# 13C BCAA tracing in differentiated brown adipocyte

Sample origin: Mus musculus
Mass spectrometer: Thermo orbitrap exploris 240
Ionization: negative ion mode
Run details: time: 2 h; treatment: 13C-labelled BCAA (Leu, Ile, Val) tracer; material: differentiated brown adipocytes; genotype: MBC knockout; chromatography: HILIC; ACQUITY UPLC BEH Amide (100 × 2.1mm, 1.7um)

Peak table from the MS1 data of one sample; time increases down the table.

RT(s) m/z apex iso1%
298 344.1347 7.6e4 -
298 427.1187 7.6e4 -
298 398.1233 7.5e4 -
298 277.0153 6.7e4 -
298 203.0878 6.6e4 -
299 330.1159 4.4e5 -
299 285.0859 2.7e5 20
299 256.0595 1.7e5 14
299 303.0967 1.5e5 -
299 254.1252 8.9e4 -
299 361.0714 6.7e4 -
300 283.0785 5.2e5 8
301 201.0882 1.7e5 -
302 136.1097 3.2e5 -
302 376.1458 6.5e4 -
303 130.0511 7.0e5 5
303 383.1305 6.3e5 14
303 209.9491 6.3e5 12
303 279.0836 4.9e5 -
303 356.1114 4.2e5 11
303 163.0716 3.5e5 -
303 324.0510 3.2e5 6
303 258.0557 2.2e5 -
303 179.0381 2.0e5 -
303 273.0666 1.9e5 -
303 86.0247 1.9e5 -
303 258.0751 1.6e5 -
303 144.0303 1.4e5 -
303 170.8332 1.4e5 -
303 213.0174 1.4e5 -
303 227.0674 1.4e5 -
303 286.0506 1.2e5 -
303 321.0512 1.1e5 -
303 168.8362 1.0e5 -
303 165.8373 9.7e4 -
303 202.0678 9.5e4 -
303 297.0319 9.3e4 -
303 309.0433 9.1e4 -
303 341.0324 9.0e4 -
303 172.8301 8.9e4 -
303 270.0523 8.5e4 -
303 231.0278 8.3e4 -
303 221.8005 8.3e4 -
303 330.9191 7.1e4 -
303 190.8595 7.0e4 -
303 323.1687 6.8e4 -
303 153.0670 6.7e4 -
304 197.0430 6.7e5 6
304 217.0299 6.6e5 7
304 123.9021 4.9e5 -
304 294.0969 4.8e5 -
304 278.1193 4.3e5 11
304 308.0561 3.7e5 -
304 295.2043 3.7e5 -
304 179.0561 3.5e5 7
304 285.0941 3.5e5 8
304 146.0459 3.4e5 -
304 282.0846 3.4e5 -
304 119.9470 3.1e5 -
304 208.9346 2.9e5 -
304 232.0955 2.7e5 -
304 170.0239 2.6e5 -
304 96.9698 2.5e5 -
304 355.2124 2.4e5 -
304 134.8948 2.1e5 -
304 132.8680 2.1e5 -
304 371.1900 2.0e5 -
304 172.9579 2.0e5 -
304 276.0660 1.9e5 -
304 194.0662 1.8e5 -
304 125.9004 1.8e5 -
304 234.0845 1.7e5 -
304 137.1045 1.6e5 -
304 316.1711 1.5e5 -
304 345.0796 1.4e5 -
304 176.1000 1.4e5 -
304 125.8992 1.4e5 -
304 92.9280 1.3e5 -
304 254.0748 1.2e5 -
304 235.9537 1.2e5 -
304 371.0510 1.1e5 -
304 300.1138 1.1e5 -
304 318.0613 1.0e5 -
304 274.1427 9.2e4 -
304 186.0456 9.0e4 -
304 134.8649 8.8e4 -
304 344.0321 8.8e4 -
304 210.9317 8.7e4 -
304 453.1935 8.7e4 -
304 212.8348 7.9e4 -
304 172.0210 7.8e4 -
304 222.0983 7.4e4 -
304 182.9301 7.3e4 -
304 214.8332 7.1e4 -
304 228.1548 7.0e4 -
304 98.9669 6.9e4 -
304 94.9251 6.7e4 -
304 127.8974 6.6e4 -
304 311.1784 6.3e4 -
304 196.0633 6.3e4 -
